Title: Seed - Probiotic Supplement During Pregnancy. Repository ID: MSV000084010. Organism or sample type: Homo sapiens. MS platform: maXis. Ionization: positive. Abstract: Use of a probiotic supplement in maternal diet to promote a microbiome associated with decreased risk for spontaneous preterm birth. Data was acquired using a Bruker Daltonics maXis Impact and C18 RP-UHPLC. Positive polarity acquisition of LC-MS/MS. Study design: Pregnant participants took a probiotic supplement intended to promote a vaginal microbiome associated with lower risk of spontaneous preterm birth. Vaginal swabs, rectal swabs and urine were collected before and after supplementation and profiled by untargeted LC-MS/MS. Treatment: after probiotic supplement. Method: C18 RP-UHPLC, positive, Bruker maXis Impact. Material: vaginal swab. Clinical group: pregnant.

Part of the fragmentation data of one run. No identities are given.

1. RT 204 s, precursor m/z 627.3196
627.319:999 624.034:269 625.036:61 569.310:60 542.018:39 560.028:23 479.991:17 570.320:16

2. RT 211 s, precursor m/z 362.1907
362.192:999 105.031:278

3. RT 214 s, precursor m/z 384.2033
384.204:999 257.144:73

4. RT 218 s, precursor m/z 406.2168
406.217:999 89.059:79 403.716:49

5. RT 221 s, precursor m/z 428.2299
428.230:999 177.112:49 133.085:38 425.721:31

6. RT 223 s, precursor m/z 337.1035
160.989:999 230.067:625 178.999:572 249.043:518 105.032:473 267.052:400 145.015:360 337.103:262 197.010:262 149.059:229 207.052:200 163.026:147 285.063:132 161.994:125 250.046:94 232.064:66 215.017:60 295.043:60

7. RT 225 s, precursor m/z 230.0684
160.989:999 105.032:655 179.000:512 197.011:182 149.058:167 147.981:149 145.016:86 161.993:77 165.991:73 77.038:71 117.000:61 100.989:52 215.020:39 180.002:38 93.000:36 179.969:32 164.981:27 106.036:24

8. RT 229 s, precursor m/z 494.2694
494.268:999 491.256:15

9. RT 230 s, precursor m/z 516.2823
516.283:999 513.273:26 133.084:16 137.097:11 307.184:10

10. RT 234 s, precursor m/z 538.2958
538.294:999 133.085:105 89.058:54 102.067:46 155.096:42 477.253:41

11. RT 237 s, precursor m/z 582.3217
582.322:999 579.825:13 144.075:13 558.018:12 579.319:11 133.086:11 221.134:9 89.059:8 177.111:7 147.078:7

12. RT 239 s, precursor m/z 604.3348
604.336:999 365.136:25 601.336:14 601.846:13 133.087:10

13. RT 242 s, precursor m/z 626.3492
623.031:999 624.034:307 626.347:144 541.010:111 478.990:42 559.014:39 476.990:30 477.991:30 622.026:29 542.012:24 539.998:24

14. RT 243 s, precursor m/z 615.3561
337.103:999 210.118:722

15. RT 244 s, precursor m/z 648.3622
648.363:999 337.103:405 338.104:84 133.085:54

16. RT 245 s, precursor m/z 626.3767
623.031:999 624.034:267 541.009:104 151.037:46 622.028:32 477.989:29 542.007:26 478.985:24 559.026:21 476.998:20

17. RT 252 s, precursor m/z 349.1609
349.161:999 333.197:186

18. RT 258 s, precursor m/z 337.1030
335.180:999 337.104:338

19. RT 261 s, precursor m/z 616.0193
540.012:999 337.104:531 477.985:327 413.975:222 393.976:203 616.025:191

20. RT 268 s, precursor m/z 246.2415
246.239:999 228.232:284 106.084:161 88.073:107 102.086:80 165.026:51 229.233:50

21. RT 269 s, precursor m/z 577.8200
337.104:999 261.109:378 338.108:242 262.113:94 577.818:35 144.075:32 339.112:32 133.086:28 576.319:21 295.084:20

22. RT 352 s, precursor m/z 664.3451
353.076:999 361.273:726 354.083:209 220.035:205 362.274:174 334.094:169 188.090:145 351.184:100 149.059:90 324.016:88 337.103:82 353.197:72 203.175:70 304.079:62 163.146:52 347.190:50 389.039:49 105.068:49

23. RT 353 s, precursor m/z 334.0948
149.058:999 105.032:733 160.989:517 179.000:248 197.011:103 150.061:92 249.042:62 106.035:57 267.052:39 161.992:39 77.037:32 215.020:22 327.054:21 180.003:21

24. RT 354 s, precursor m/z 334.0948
149.058:999 105.032:813 160.989:574 179.000:267 197.010:111 150.061:97 249.041:75 106.035:65 161.993:46 77.037:35 267.052:32 215.021:27

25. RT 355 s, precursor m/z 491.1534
149.058:999 334.095:992 105.032:698 475.106:664 371.079:268 160.990:260 476.109:186 249.042:159 179.000:153 335.098:109 150.061:101 267.053:96 184.071:59 372.083:57 197.011:52 106.036:52 327.051:45 389.089:43

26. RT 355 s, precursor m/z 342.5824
105.032:999 149.058:527 220.989:123 265.012:119 194.974:96 204.969:92 283.025:83 196.952:80 77.037:75 182.972:65 81.034:64 212.981:63 176.996:62 239.001:52 106.038:49 164.963:32 267.015:31 150.060:26

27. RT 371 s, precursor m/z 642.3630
339.289:999 340.292:255 220.036:118 337.102:60 188.090:55 639.867:50 640.371:41 341.293:40 133.086:38 640.119:37 639.368:35 639.631:35 247.244:33 558.329:31 135.115:30 268.056:26 177.104:24

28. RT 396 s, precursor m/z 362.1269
105.032:999 163.074:463 160.990:431 179.000:196 243.097:152 197.010:77 106.036:67 164.077:47 161.994:40 77.037:26 215.024:24 219.032:23 201.021:21

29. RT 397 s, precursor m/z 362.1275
105.032:999 163.074:505 160.990:413 243.099:166 179.000:163 106.035:88 197.010:59 164.078:39 277.074:23

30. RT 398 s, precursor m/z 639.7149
639.710:999 637.704:100 637.371:78 89.059:45 177.109:37 133.086:35 365.142:33 495.260:22 247.205:21 166.088:21 451.229:20 163.074:20 638.039:20 124.080:18 184.072:16 407.212:14 165.090:13 144.078:12

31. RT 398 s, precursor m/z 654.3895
654.386:999 652.045:78 652.380:56 652.713:40 133.084:32 365.135:27 291.235:19 89.060:19 144.075:18 495.261:12 451.231:10 177.116:10 407.204:10 427.109:9 121.059:9 625.043:8 166.090:8 651.349:8

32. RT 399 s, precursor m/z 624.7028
622.032:999 623.033:192 624.701:150 540.009:104 477.991:38 558.021:33 393.971:24 455.990:21

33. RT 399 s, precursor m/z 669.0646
669.064:999 666.728:96 365.139:79 247.205:54 667.392:54 666.923:48 163.073:47 144.074:44 451.228:37 667.051:36 666.428:33 89.058:30 121.062:30 133.085:29 166.089:29 371.159:27 624.704:27 654.046:25

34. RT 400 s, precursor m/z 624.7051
622.032:999 624.702:196 623.034:171 540.010:103 477.993:35 558.020:31 475.997:26 393.972:21

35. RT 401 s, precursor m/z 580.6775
580.676:999 579.003:91 578.669:88 133.086:23 407.206:17 495.257:16 177.111:15 578.869:14 578.366:13 247.207:12 144.076:12 121.064:11 233.070:11 89.060:10 375.201:9 536.642:9 102.065:8 551.663:8

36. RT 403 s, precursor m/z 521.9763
521.974:999 519.969:211 520.305:147 89.059:43 133.086:35 451.235:30 495.262:29 177.113:26 233.070:26 331.175:23 407.206:23 271.152:23 121.064:19 184.074:19 247.208:17 375.202:17 507.280:17 441.240:17

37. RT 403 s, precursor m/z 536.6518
536.650:999 534.643:182 534.980:136 534.339:39 121.064:26 189.042:25 407.208:24 89.059:24 451.235:22 133.085:22 534.841:21 495.264:21 271.151:19 233.070:16 177.109:16 102.067:13 375.205:12 277.094:12

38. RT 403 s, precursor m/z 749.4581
749.455:999 133.085:22 746.948:13 89.059:11 177.112:11 247.207:10 746.449:9 291.232:8

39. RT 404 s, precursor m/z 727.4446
727.442:999 133.085:25 177.112:11 247.207:11 89.059:9 724.435:9 724.937:8 291.234:8 121.064:6

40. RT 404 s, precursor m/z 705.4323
705.431:999 133.086:14 702.420:11 89.059:11 247.208:9 702.924:7 177.113:7 121.064:7 291.234:6 703.426:6 365.138:5 102.068:5

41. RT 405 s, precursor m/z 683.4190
683.417:999 133.086:18 680.410:11 89.060:10 680.908:9 247.207:9 177.113:7 640.367:6 291.234:6

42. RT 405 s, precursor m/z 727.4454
727.444:999 133.085:19 661.405:10 724.436:10 247.208:9 724.933:9 661.904:9 144.077:8 121.065:8 177.112:7 291.233:7 89.059:7

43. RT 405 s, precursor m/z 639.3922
639.390:999 133.086:18 636.380:15 89.060:11 121.065:11 247.207:11 636.884:10 596.336:9 177.113:7 291.233:7 596.835:6 637.388:6 124.080:5

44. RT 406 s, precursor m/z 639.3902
639.389:999 636.379:17 133.085:12 636.880:11 596.334:9 121.063:8 247.207:8 89.059:7 637.383:6 596.836:5

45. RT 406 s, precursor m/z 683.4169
683.416:999 680.409:15 133.086:15 617.374:10 680.906:8 89.060:7 291.235:6 177.113:6 247.207:6 121.064:6 617.876:5 639.891:5

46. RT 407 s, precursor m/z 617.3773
617.375:999 540.011:26 614.368:16 133.085:14 614.866:13 477.992:10 121.063:9 558.021:9 89.059:9 615.369:8 247.206:7 102.067:6 475.998:6 393.974:5 177.112:5 574.321:5

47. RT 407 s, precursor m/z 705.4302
705.429:999 365.140:18 133.086:16 639.389:14 177.112:10 89.060:9 702.919:9 247.202:8 595.361:8 702.418:8 291.231:7 639.898:7 647.870:6 135.081:5 647.375:5 603.843:5

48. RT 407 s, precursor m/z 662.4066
662.405:999 133.085:36 89.059:28 595.361:26 658.890:22 659.400:21 124.081:21 595.864:21 247.209:20 121.065:20

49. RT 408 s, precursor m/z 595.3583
595.358:999 592.347:18 592.851:14 133.085:10 89.059:9 121.063:9 552.305:7 177.112:6 552.806:6 593.351:6

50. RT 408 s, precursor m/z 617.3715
617.371:999 540.008:56 477.992:18 558.019:16 614.361:16 475.994:15 614.861:13 133.084:12 393.970:10 615.364:10 455.990:9 89.059:8 615.031:6 415.976:6 121.064:6 413.979:6 551.329:5 247.205:5

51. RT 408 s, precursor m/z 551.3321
551.331:999 548.321:22 121.063:16 133.085:15 89.059:11 549.321:9 548.828:8 508.275:8 508.780:7 177.111:6 165.086:6 287.146:5 247.202:5

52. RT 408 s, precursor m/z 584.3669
551.331:999 551.832:826 133.085:254 89.059:217 552.329:200 407.204:179 559.313:160 121.063:159 581.331:157 451.230:154 247.204:152 495.256:120 233.070:111 166.089:105 552.841:103 177.111:102 581.833:89 144.076:83

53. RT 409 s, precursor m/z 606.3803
573.343:999 573.844:499 603.345:169 581.326:141 574.343:133 451.228:112 177.112:109 133.085:96 495.260:83 89.057:74 363.178:74 247.206:68 574.850:62 407.203:61 147.079:59 603.857:53 585.342:49 581.830:47

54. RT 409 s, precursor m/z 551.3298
551.329:999 548.324:20 548.821:16 121.063:12 133.085:12 89.057:11 247.206:9 508.272:9 549.325:8 488.260:6 271.151:6 102.066:5 549.826:5

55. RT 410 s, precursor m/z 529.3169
529.315:999 526.307:17 526.807:17 121.063:17 527.314:12 341.299:8 133.085:8 247.205:7 271.149:7 419.226:6 466.254:6

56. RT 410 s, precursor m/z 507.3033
507.302:999 504.296:41 504.795:26 133.084:14 89.057:14 287.145:12 375.201:11 505.294:11 121.062:10 199.095:8 247.205:8 243.120:7 177.113:7 463.244:6 379.160:6 233.067:6 271.152:6 165.090:5

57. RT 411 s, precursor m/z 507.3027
507.302:999 504.296:29 121.063:27 504.799:26 505.302:26 375.194:21 463.252:19 133.083:18 147.079:15 155.067:15 287.145:15 271.154:14 247.204:11 243.127:11 149.131:10 479.241:10 379.152:10 444.231:10

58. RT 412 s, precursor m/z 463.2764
463.275:999 460.270:49 121.063:45 277.086:39 460.769:39 461.282:34 397.173:33 415.176:32 379.161:31 199.096:31 375.200:29 141.052:26 71.084:25 133.083:23 287.144:23 218.098:23

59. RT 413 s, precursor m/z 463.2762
463.276:999 460.769:101 380.168:78 460.275:73 215.088:59 214.115:58 433.187:48 155.067:47 415.187:46

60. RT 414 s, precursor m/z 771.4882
771.488:999 734.435:19 734.941:16 735.451:11 133.082:7 385.179:7 89.059:7 769.953:6

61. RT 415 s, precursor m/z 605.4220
605.424:999 602.366:126 602.862:59 385.184:28 603.368:27 603.862:20 602.200:19 573.346:15 585.675:14 603.209:14 573.843:12

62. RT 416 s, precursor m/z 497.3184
497.318:999 379.162:65 397.169:53 415.184:51 433.193:46 477.298:44 494.311:42 495.319:37 385.179:36 495.289:23 89.059:20 311.253:19 478.305:17

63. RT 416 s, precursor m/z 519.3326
517.371:999 519.331:777 516.824:21

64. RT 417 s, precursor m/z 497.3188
497.319:999 379.160:67 415.183:44 397.167:41 494.304:39 385.176:32 494.814:25 433.192:23 133.085:22 495.306:17 495.800:10

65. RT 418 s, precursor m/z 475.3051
473.344:999 475.305:907 472.796:51 472.299:33 395.126:30 89.059:22

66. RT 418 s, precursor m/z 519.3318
519.332:999 517.370:444 516.823:31 395.136:25 89.058:18 516.326:17 413.144:15 133.086:15 431.157:14 385.178:12 449.169:11

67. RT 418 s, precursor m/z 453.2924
453.291:999 450.278:55 450.786:50 385.179:49 133.085:36 451.280:28

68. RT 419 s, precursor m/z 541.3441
541.345:999 538.337:30 538.834:26 89.057:16 539.336:14 133.083:12 415.186:11 144.075:10 121.063:9 438.210:9

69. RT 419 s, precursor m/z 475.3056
475.304:999 473.344:437 472.299:44 133.084:31 472.797:27 89.059:17 413.141:13 379.169:12

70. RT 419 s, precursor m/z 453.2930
453.291:999 385.177:40 450.789:36 89.057:27 450.283:24 335.184:20 233.067:19 119.086:15

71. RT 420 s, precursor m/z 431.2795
429.319:999 431.278:863 428.264:87 428.776:76 133.082:49 196.086:44 89.060:41 321.116:40 161.131:38 277.094:38

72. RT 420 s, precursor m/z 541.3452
541.345:999 538.332:27 539.348:12 415.183:11 379.156:10 538.838:10 89.059:10 497.315:9 385.179:9 133.085:9

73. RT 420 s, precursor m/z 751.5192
751.520:999 749.501:18

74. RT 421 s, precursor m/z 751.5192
751.518:999 749.495:8
